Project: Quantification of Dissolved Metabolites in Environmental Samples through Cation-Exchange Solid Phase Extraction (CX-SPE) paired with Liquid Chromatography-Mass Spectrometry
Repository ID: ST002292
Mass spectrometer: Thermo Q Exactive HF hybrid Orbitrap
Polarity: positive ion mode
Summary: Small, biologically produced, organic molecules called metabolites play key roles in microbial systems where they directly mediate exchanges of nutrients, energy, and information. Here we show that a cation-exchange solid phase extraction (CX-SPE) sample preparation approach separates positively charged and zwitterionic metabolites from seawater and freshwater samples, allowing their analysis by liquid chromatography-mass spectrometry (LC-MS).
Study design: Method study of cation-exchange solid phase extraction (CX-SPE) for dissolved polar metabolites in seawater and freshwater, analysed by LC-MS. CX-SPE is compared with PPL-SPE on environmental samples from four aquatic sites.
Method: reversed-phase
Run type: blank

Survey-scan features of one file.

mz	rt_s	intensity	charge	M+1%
268.155	481	1.8e5	-	-
223.076	481	1.2e5	-	-
225.058	481	6.6e4	-	-
421.049	481	1.6e5	-	-
439.122	481	1.1e5	-	-
261.185	481	1.1e5	-	-
222.092	481	7.1e4	-	-
179.107	481	3.1e5	-	-
484.180	482	1.5e5	1	38
467.153	482	3.6e5	1	28
449.143	482	1.4e5	-	-
199.170	482	1.0e5	-	-
241.086	482	8.3e4	-	-
102.041	482	7.1e4	-	-
306.116	482	6.6e4	-	-
546.127	482	8.4e4	-	-
215.164	483	2.1e5	1	16
267.102	483	1.7e5	-	-
187.546	483	1.4e5	-	-
177.128	483	1.1e5	-	-
249.091	483	9.9e4	-	-
323.205	483	8.8e4	-	-
203.060	483	8.6e4	-	-
190.541	483	4.3e5	2	18
229.123	483	1.7e5	-	-
219.048	483	1.4e5	-	-
211.054	483	1.0e5	-	-
239.107	483	1.0e5	-	-
276.196	484	2.2e5	1	18
275.128	484	1.3e5	-	-
183.140	484	7.1e4	-	-
239.103	485	9.3e4	-	-
258.186	485	1.8e5	-	-
252.244	485	1.7e5	-	-
235.076	485	9.6e4	-	-
253.086	485	8.8e4	-	-
478.152	485	7.9e4	-	-
255.138	485	1.3e5	-	-
331.191	485	1.2e5	-	-
267.207	485	6.8e4	-	-
187.047	485	6.7e4	-	-
188.564	486	4.7e5	-	-
124.042	486	1.2e5	-	-
225.544	486	9.5e4	-	-
255.102	487	3.2e5	1	17
284.129	487	1.2e5	-	-
271.133	487	1.8e5	1	20
141.051	487	1.1e5	-	-
245.118	488	3.1e5	1	20
212.581	488	6.9e4	-	-
278.176	488	3.1e5	1	18
336.160	488	7.9e4	-	-
295.227	488	3.4e5	1	16
98.513	488	2.8e5	-	-
175.112	488	1.1e5	-	-
243.102	488	9.3e4	-	-
173.030	489	4.3e5	-	-
181.090	489	1.5e5	-	-
285.149	489	1.3e5	-	-
315.150	489	8.2e4	-	-
310.238	490	2.2e5	1	16
267.138	490	2.3e5	-	-
201.091	490	1.7e5	-	-
199.170	490	1.2e5	-	-
188.564	491	4.9e5	-	-
237.131	491	1.6e5	-	-
181.159	491	9.7e4	-	-
274.217	491	8.4e4	-	-
191.107	491	3.8e5	1	15
226.128	491	1.5e5	-	-
313.238	491	1.4e5	1	23
187.546	491	1.2e5	-	-
353.230	491	8.8e4	-	-
433.148	492	1.4e5	-	-
468.185	492	9.5e4	-	-
198.186	492	6.7e4	-	-
102.092	493	2.1e5	-	-
216.096	493	1.5e5	-	-
223.163	493	1.2e5	-	-
273.113	493	1.1e5	-	-
266.212	493	8.0e4	-	-
200.571	493	4.5e5	2	23
221.084	493	3.2e5	2	28
440.154	493	1.5e5	1	32
257.081	493	8.5e4	-	-
297.113	493	2.4e5	1	20
251.107	493	8.3e4	-	-
304.134	493	6.8e4	-	-
423.127	494	7.9e4	-	-
279.102	494	2.2e5	1	17
216.096	494	1.5e5	-	-
301.144	494	9.6e4	-	-
323.205	494	1.8e5	1	20
269.118	494	1.0e5	-	-
181.159	494	8.7e4	-	-
227.203	495	7.5e4	-	-
222.514	495	7.0e4	-	-
331.155	495	6.7e4	-	-
124.042	496	1.2e5	-	-
223.112	496	1.3e5	-	-
239.071	496	1.0e5	-	-
448.249	496	9.2e4	-	-
319.133	497	3.1e5	1	24
209.097	497	1.4e5	-	-
277.180	497	7.6e4	-	-
231.138	497	1.1e5	-	-
316.155	497	8.6e4	-	-
337.220	498	7.5e4	-	-
208.568	498	1.2e5	2	33
231.102	498	9.7e4	-	-
143.107	498	8.7e4	-	-
272.129	498	8.1e4	-	-
421.049	498	7.1e4	-	-
189.091	499	3.1e5	1	12
188.055	499	9.9e4	-	-
281.118	500	9.6e4	-	-
261.113	500	8.4e4	-	-
111.537	500	8.1e4	-	-
460.195	500	8.9e4	-	-
251.147	500	8.6e4	-	-
341.244	500	8.1e4	-	-
250.123	501	1.2e5	-	-
350.176	501	7.3e4	-	-
243.138	501	1.1e5	-	-
440.154	502	3.3e5	1	25
275.165	502	2.3e5	-	-
423.127	502	1.6e5	1	23
420.166	502	1.5e5	-	-
257.169	502	1.2e5	-	-
247.097	502	8.2e4	-	-
392.135	502	2.5e5	1	19
397.090	502	1.0e5	-	-
195.994	502	9.5e4	-	-
412.068	502	9.1e4	-	-
270.113	502	7.7e4	-	-
178.991	502	7.6e4	-	-
299.143	503	2.1e5	-	-
221.086	503	1.7e5	2	27
280.137	503	1.5e5	-	-
124.042	503	1.3e5	-	-
201.570	503	9.3e4	-	-
286.600	503	8.1e4	-	-
267.138	503	7.6e4	-	-
261.092	504	2.0e5	-	-
364.090	504	1.8e5	-	-
305.118	504	1.6e5	-	-
208.559	504	1.4e5	2	37
192.584	504	1.3e5	-	-
180.059	504	1.3e5	-	-
302.119	504	9.2e4	-	-
251.074	504	6.7e4	-	-
255.102	504	2.2e5	1	19
179.107	504	1.6e5	-	-
247.133	505	2.3e5	1	25
188.564	505	4.5e5	-	-
279.094	505	8.5e4	-	-
252.244	505	1.2e5	-	-
263.147	505	8.3e4	-	-
281.175	505	6.6e4	-	-
255.105	505	1.0e5	-	-
174.602	505	6.6e4	-	-
193.159	506	1.1e5	-	-
273.254	506	3.2e5	1	22
267.102	506	2.1e5	1	21
175.148	506	7.7e4	-	-
250.178	507	2.9e5	-	-
442.202	507	8.3e4	-	-
305.175	507	7.6e4	-	-
314.176	507	1.5e5	1	31
215.576	507	1.2e5	-	-
95.086	507	7.7e4	-	-
223.112	507	4.3e5	1	14
285.149	507	1.4e5	1	21
291.100	507	1.3e5	-	-
211.170	507	1.2e5	-	-
331.248	508	1.4e5	-	-
106.029	508	9.6e4	-	-
293.121	508	8.7e4	-	-
211.076	508	2.7e5	1	16
285.113	508	1.0e5	-	-
319.133	509	1.1e5	-	-
222.516	509	7.0e4	-	-
272.202	509	1.0e5	-	-
201.128	509	9.3e4	-	-
470.234	510	7.2e4	-	-
102.092	510	2.1e5	-	-
281.118	510	1.8e5	-	-
272.222	511	9.6e4	-	-
331.133	511	1.2e5	1	32
412.176	511	8.4e4	-	-
188.564	512	4.6e5	-	-
225.091	512	1.8e5	-	-
235.133	512	8.3e4	-	-
201.560	512	8.4e4	-	-
275.201	512	8.1e4	-	-
191.107	513	4.4e5	1	13
208.568	513	1.1e5	-	-
269.212	513	6.9e4	-	-
255.102	513	4.9e5	1	19
181.159	514	7.5e4	-	-
246.149	514	3.1e5	1	12
199.170	514	1.6e5	-	-
124.041	514	1.3e5	-	-
284.041	514	3.4e5	1	13
376.270	515	2.2e5	1	21
277.217	515	1.2e5	-	-
325.144	515	8.8e4	-	-
247.133	516	2.4e5	-	-
311.186	516	2.3e5	1	28
217.123	516	1.3e5	-	-
273.149	516	1.2e5	-	-
279.138	516	8.9e4	-	-
279.102	516	9.0e4	-	-
245.175	517	3.7e5	1	12
203.605	517	1.8e5	-	-
365.176	517	1.5e5	1	20
271.003	517	1.4e5	-	-
227.164	517	1.3e5	-	-
317.196	517	7.1e4	-	-
259.133	517	2.4e5	-	-
183.091	517	1.7e5	-	-
337.220	518	1.1e5	-	-
380.220	518	8.2e4	-	-
295.227	518	3.3e5	1	18
450.140	518	2.9e5	1	26
216.097	518	1.5e5	-	-
291.136	519	2.8e5	1	22
188.564	519	3.7e5	-	-
313.238	519	1.5e5	1	21
478.172	519	1.4e5	-	-
353.230	519	1.1e5	-	-
455.096	519	1.0e5	-	-
205.615	519	9.9e4	-	-
226.128	519	8.1e4	-	-
201.589	520	1.0e5	-	-
293.081	520	8.3e4	-	-
188.564	520	4.1e5	-	-
253.123	520	7.7e4	-	-
209.070	521	4.6e5	-	-
95.050	521	4.2e5	-	-
277.180	521	1.6e5	-	-
281.175	521	1.2e5	-	-
124.041	522	1.2e5	-	-
219.607	522	1.2e5	-	-
183.081	522	8.6e4	-	-
199.094	522	7.0e4	-	-
180.066	522	1.6e5	-	-
200.579	522	1.4e5	-	-
273.185	522	1.3e5	-	-
210.564	522	9.0e4	-	-
297.113	522	8.3e4	-	-
319.133	522	7.1e4	-	-
380.081	522	5.0e5	1	21
294.589	522	2.5e5	2	36
197.060	522	2.3e5	2	23
382.259	522	2.1e5	1	27
209.060	522	1.6e5	-	-
334.075	522	1.4e5	-	-
294.596	522	1.4e5	2	51
101.985	522	1.3e5	-	-
196.041	522	1.2e5	-	-
229.081	522	1.2e5	-	-
343.296	522	1.2e5	-	-
233.118	522	1.1e5	-	-
318.110	522	8.8e4	-	-
299.066	522	8.3e4	-	-
418.238	522	7.4e4	-	-
339.055	522	7.3e4	-	-
188.564	523	3.8e5	-	-
194.554	523	1.5e5	-	-
166.065	523	1.4e5	-	-
222.518	523	9.1e4	-	-
301.122	523	8.7e4	-	-
274.083	523	7.8e4	-	-
281.118	523	1.3e5	-	-
243.084	523	6.7e4	-	-
111.541	524	2.6e5	-	-
261.149	524	2.4e5	-	-
265.123	524	1.1e5	-	-
283.133	524	1.1e5	-	-
227.143	524	1.0e5	-	-
195.081	524	2.0e5	-	-
368.259	524	1.8e5	1	25
327.123	524	9.2e4	-	-
113.036	524	7.1e4	-	-
215.594	524	3.9e5	-	-
245.118	524	1.4e5	-	-
307.110	524	9.3e4	-	-
432.239	524	7.6e4	-	-
239.071	525	1.3e5	-	-
315.254	525	1.0e5	-	-
297.243	525	3.4e5	1	19
227.136	525	2.7e5	2	26
279.232	525	2.2e5	1	20
157.029	525	1.4e5	-	-
355.246	525	1.1e5	-	-
149.060	525	9.0e4	-	-
167.070	525	3.0e5	1	9
292.191	526	5.0e5	1	17
373.087	526	2.4e5	1	22
265.053	526	9.9e4	-	-
229.180	526	1.4e5	-	-
335.128	526	1.2e5	-	-
187.047	526	7.4e4	-	-
124.042	526	1.1e5	-	-
188.564	527	3.9e5	-	-
315.160	527	1.8e5	-	-
353.215	527	8.2e4	-	-
222.519	527	7.1e4	-	-
235.112	528	1.1e5	-	-
388.101	528	1.0e5	-	-
399.211	529	1.5e5	1	28
230.248	529	1.1e5	-	-
279.102	529	7.7e4	-	-
275.278	530	1.5e5	-	-
224.201	530	9.9e4	-	-
372.202	530	8.9e4	-	-
348.127	530	7.0e4	-	-
251.201	531	8.2e4	-	-
188.564	531	3.9e5	-	-
253.126	531	2.6e5	1	16
331.191	531	1.4e5	1	26
124.041	531	1.1e5	-	-
407.239	531	9.4e4	-	-
271.097	531	1.3e5	-	-
186.186	531	1.0e5	-	-
194.554	531	1.0e5	-	-
235.170	531	8.9e4	-	-
102.041	531	7.7e4	-	-
207.580	532	7.5e4	-	-
271.133	532	1.7e5	-	-
287.128	533	9.4e4	-	-
382.259	534	1.5e5	1	27
215.576	534	6.8e4	-	-
261.058	535	1.2e5	-	-
188.564	535	3.7e5	-	-
251.107	535	2.4e5	1	21
339.153	535	1.8e5	1	26
308.259	535	1.1e5	-	-
147.031	535	8.8e4	-	-
216.097	536	1.3e5	-	-
188.564	536	4.3e5	-	-
239.107	536	2.2e5	1	18
193.101	536	8.6e4	-	-
474.211	536	2.9e5	1	30
135.097	537	4.9e5	1	16
192.096	537	4.3e5	-	-
359.243	537	1.7e5	1	33
193.102	537	1.5e5	-	-
313.179	537	1.2e5	-	-
362.124	537	9.6e4	-	-
245.154	537	8.4e4	-	-
315.188	538	1.2e5	-	-
124.041	538	1.2e5	-	-
241.123	538	7.9e4	-	-
222.520	538	7.2e4	-	-
433.184	538	6.9e4	-	-
188.564	539	4.1e5	-	-
229.123	539	1.7e5	1	17
207.175	539	1.2e5	-	-
319.133	539	2.3e5	1	22
219.117	539	5.0e5	1	17
124.042	539	1.1e5	-	-
181.557	539	7.8e4	-	-
207.607	539	6.6e4	-	-
367.086	540	2.4e5	1	21
152.036	540	8.2e4	-	-
215.583	540	7.7e4	-	-
403.134	540	7.4e4	-	-
194.082	540	6.7e4	-	-
195.070	540	4.3e5	2	22
222.584	540	3.3e5	2	23
267.196	540	1.7e5	1	20
270.153	540	7.2e4	-	-
249.185	540	7.0e4	-	-
298.184	541	9.4e4	-	-
208.058	541	6.9e4	-	-
253.126	541	3.5e5	1	13
207.580	541	9.4e4	-	-
223.076	541	3.3e5	1	19
105.034	541	9.2e4	-	-
98.995	542	1.3e5	-	-
184.003	542	1.1e5	-	-
285.113	542	9.0e4	-	-
318.282	542	8.6e4	-	-
300.160	543	1.1e5	-	-
437.044	543	8.5e4	-	-
227.201	543	7.1e4	-	-
188.564	544	4.1e5	-	-
142.034	544	1.5e5	-	-
275.128	544	1.1e5	-	-
344.154	544	9.4e4	-	-
348.160	544	7.4e4	-	-
295.133	544	1.2e5	1	20
208.615	544	8.5e4	-	-
222.521	544	6.7e4	-	-
210.059	544	6.7e4	-	-
453.149	545	5.0e5	1	28
436.122	545	2.4e5	1	27
515.096	545	1.2e5	1	24
